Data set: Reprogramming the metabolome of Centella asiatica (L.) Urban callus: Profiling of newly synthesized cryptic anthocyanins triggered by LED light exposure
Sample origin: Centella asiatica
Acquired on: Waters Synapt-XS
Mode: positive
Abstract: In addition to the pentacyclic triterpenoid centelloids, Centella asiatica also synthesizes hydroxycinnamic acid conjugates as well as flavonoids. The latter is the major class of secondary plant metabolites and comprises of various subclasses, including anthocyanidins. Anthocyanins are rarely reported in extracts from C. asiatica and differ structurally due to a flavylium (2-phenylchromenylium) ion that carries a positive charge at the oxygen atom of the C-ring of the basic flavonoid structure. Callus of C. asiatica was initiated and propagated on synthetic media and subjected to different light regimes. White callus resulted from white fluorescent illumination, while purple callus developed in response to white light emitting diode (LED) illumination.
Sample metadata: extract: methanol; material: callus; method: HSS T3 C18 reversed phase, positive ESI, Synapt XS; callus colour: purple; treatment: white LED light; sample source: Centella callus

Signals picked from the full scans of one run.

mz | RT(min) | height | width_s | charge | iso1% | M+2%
460.188 | 8.39 | 1.3e3 | 3 | - | - | -
405.212 | 8.40 | 9.2e2 | 3 | - | - | -
445.209 | 8.41 | 1.1e3 | 3 | - | - | -
243.156 | 8.44 | 1.7e3 | 2 | - | - | -
467.160 | 8.50 | 7.7e2 | 1 | 1 | 33 | -
209.148 | 8.50 | 1.9e3 | 3 | 1 | 15 | -
462.204 | 8.50 | 1.0e3 | 2 | 1 | 26 | -
183.109 | 8.53 | 2.3e3 | 3 | 1 | 15 | -
405.213 | 8.54 | 6.2e3 | 2 | 1 | 19 | 4
445.209 | 8.55 | 2.5e3 | 3 | - | - | -
406.217 | 8.55 | 1.0e3 | 3 | 1 | 23 | -
163.091 | 8.55 | 8.4e2 | 3 | - | - | -
446.208 | 8.55 | 2.0e3 | 3 | 1 | 20 | -
451.162 | 8.55 | 1.5e3 | 3 | 1 | 24 | -
470.203 | 8.58 | 3.0e3 | 2 | 1 | 25 | 8
386.144 | 8.60 | 7.7e2 | 2 | - | - | -
340.190 | 8.61 | 4.1e3 | 3 | 1 | 15 | -
345.146 | 8.61 | 3.9e3 | 3 | 1 | 10 | -
231.071 | 8.61 | 1.5e3 | 3 | - | - | -
388.291 | 8.61 | 8.2e2 | 2 | 1 | 18 | -
459.226 | 8.63 | 3.1e3 | 4 | 1 | 21 | 7
209.148 | 8.63 | 1.7e3 | 4 | - | - | -
454.271 | 8.64 | 1.9e3 | 3 | 1 | 27 | 11
243.136 | 8.65 | 1.7e3 | 3 | - | - | -
261.147 | 8.65 | 1.4e3 | 2 | 1 | 20 | -
250.129 | 8.66 | 1.4e3 | 3 | 1 | 16 | -
316.251 | 8.66 | 9.2e2 | 2 | 1 | 25 | -
369.151 | 8.66 | 6.0e3 | 2 | 1 | 15 | -
177.072 | 8.66 | 2.0e3 | 2 | 1 | 11 | -
391.136 | 8.67 | 8.0e2 | 2 | 1 | 20 | -
470.202 | 8.68 | 4.6e3 | 3 | 1 | 23 | 8
251.093 | 8.71 | 9.4e2 | 3 | - | - | -
414.177 | 8.71 | 7.8e2 | 2 | - | - | -
413.176 | 8.72 | 5.2e3 | 2 | 1 | 16 | 7
431.192 | 8.74 | 7.9e2 | 1 | 1 | 21 | -
252.110 | 8.77 | 1.1e3 | 3 | - | - | -
459.225 | 8.80 | 1.6e3 | 2 | 1 | 22 | -
413.176 | 8.82 | 3.6e4 | 2 | 1 | 16 | 5
251.093 | 8.82 | 9.1e2 | 3 | - | - | -
466.229 | 8.84 | 8.7e2 | 2 | - | - | -
227.159 | 8.85 | 8.5e2 | 3 | - | - | -
211.163 | 8.86 | 3.7e3 | 2 | - | - | -
357.148 | 8.87 | 1.0e3 | 3 | - | - | -
483.192 | 8.87 | 4.6e3 | 3 | 1 | 21 | -
352.192 | 8.87 | 1.6e3 | 3 | 1 | 17 | -
478.235 | 8.88 | 3.4e3 | 2 | 1 | 20 | 6
195.120 | 8.88 | 3.3e3 | 2 | 1 | 10 | -
165.106 | 8.91 | 7.9e2 | 3 | 1 | 20 | -
448.223 | 8.91 | 2.1e3 | 2 | 1 | 23 | -
453.179 | 8.92 | 1.8e3 | 2 | - | - | -
387.144 | 8.92 | 1.2e3 | 3 | 1 | 28 | -
163.091 | 8.96 | 3.0e3 | 2 | 1 | 11 | -
446.207 | 8.96 | 2.1e3 | 2 | 1 | 22 | -
451.162 | 8.96 | 1.6e3 | 3 | 1 | 18 | -
404.184 | 8.97 | 9.0e2 | 3 | - | - | -
446.148 | 9.01 | 1.1e3 | 3 | 1 | 26 | -
276.153 | 9.02 | 1.2e4 | 2 | 1 | 12 | 5
424.163 | 9.02 | 2.1e3 | 3 | 1 | 22 | 6
426.236 | 9.04 | 8.1e2 | 3 | 1 | 18 | -
431.192 | 9.04 | 1.8e3 | 3 | 1 | 17 | 5
211.164 | 9.06 | 8.9e3 | 2 | 1 | 11 | 2
446.208 | 9.06 | 1.8e3 | 2 | 1 | 25 | -
451.162 | 9.06 | 1.5e3 | 3 | - | - | -
252.194 | 9.06 | 9.9e2 | 3 | - | - | -
374.178 | 9.09 | 1.4e3 | 2 | 1 | 19 | -
379.136 | 9.09 | 7.4e2 | 1 | 1 | 22 | -
373.145 | 9.12 | 1.9e3 | 2 | - | - | -
368.189 | 9.12 | 1.4e3 | 2 | 1 | 21 | -
505.217 | 9.17 | 9.7e2 | 2 | 1 | 26 | 10
346.172 | 9.20 | 1.2e3 | 2 | 1 | 19 | -
393.116 | 9.20 | 1.2e3 | 2 | - | - | -
388.159 | 9.20 | 1.0e3 | 2 | 1 | 19 | -
252.194 | 9.27 | 1.5e3 | 3 | 1 | 17 | -
211.164 | 9.28 | 2.5e4 | 2 | 1 | 9 | 1
212.166 | 9.29 | 2.3e3 | 3 | 1 | 11 | -
417.214 | 9.29 | 8.7e2 | 2 | 1 | 32 | -
417.211 | 9.29 | 1.0e3 | 2 | - | - | -
464.202 | 9.31 | 3.3e3 | 3 | 1 | 21 | 7
469.157 | 9.31 | 1.9e3 | 3 | 1 | 21 | -
245.150 | 9.32 | 9.6e3 | 2 | 1 | 11 | 2
163.091 | 9.32 | 1.6e3 | 2 | - | - | -
415.161 | 9.32 | 1.3e3 | 2 | 1 | 23 | 6
286.180 | 9.32 | 7.3e2 | 3 | 1 | 24 | -
387.143 | 9.33 | 1.6e3 | 3 | - | - | -
243.135 | 9.35 | 1.1e4 | 2 | 1 | 14 | -
261.148 | 9.35 | 5.2e3 | 2 | 1 | 13 | -
215.138 | 9.35 | 1.4e3 | 2 | 1 | 19 | -
359.164 | 9.38 | 1.2e3 | 3 | 1 | 18 | -
354.208 | 9.39 | 2.2e3 | 2 | 1 | 23 | -
533.233 | 9.39 | 2.1e3 | 2 | 1 | 20 | -
528.277 | 9.40 | 8.7e2 | 3 | - | - | -
556.327 | 9.42 | 1.3e3 | 1 | - | - | -
556.342 | 9.42 | 7.8e2 | 2 | - | - | -
204.124 | 9.50 | 4.4e3 | 2 | 1 | 12 | 4
499.169 | 9.50 | 2.3e3 | 2 | - | - | -
517.182 | 9.50 | 1.5e3 | 3 | 1 | 30 | -
437.243 | 9.51 | 1.4e3 | 3 | - | - | -
459.226 | 9.53 | 1.9e3 | 3 | 1 | 23 | -
497.160 | 9.56 | 3.3e3 | 2 | - | - | -
290.114 | 9.56 | 1.5e3 | 3 | - | - | -
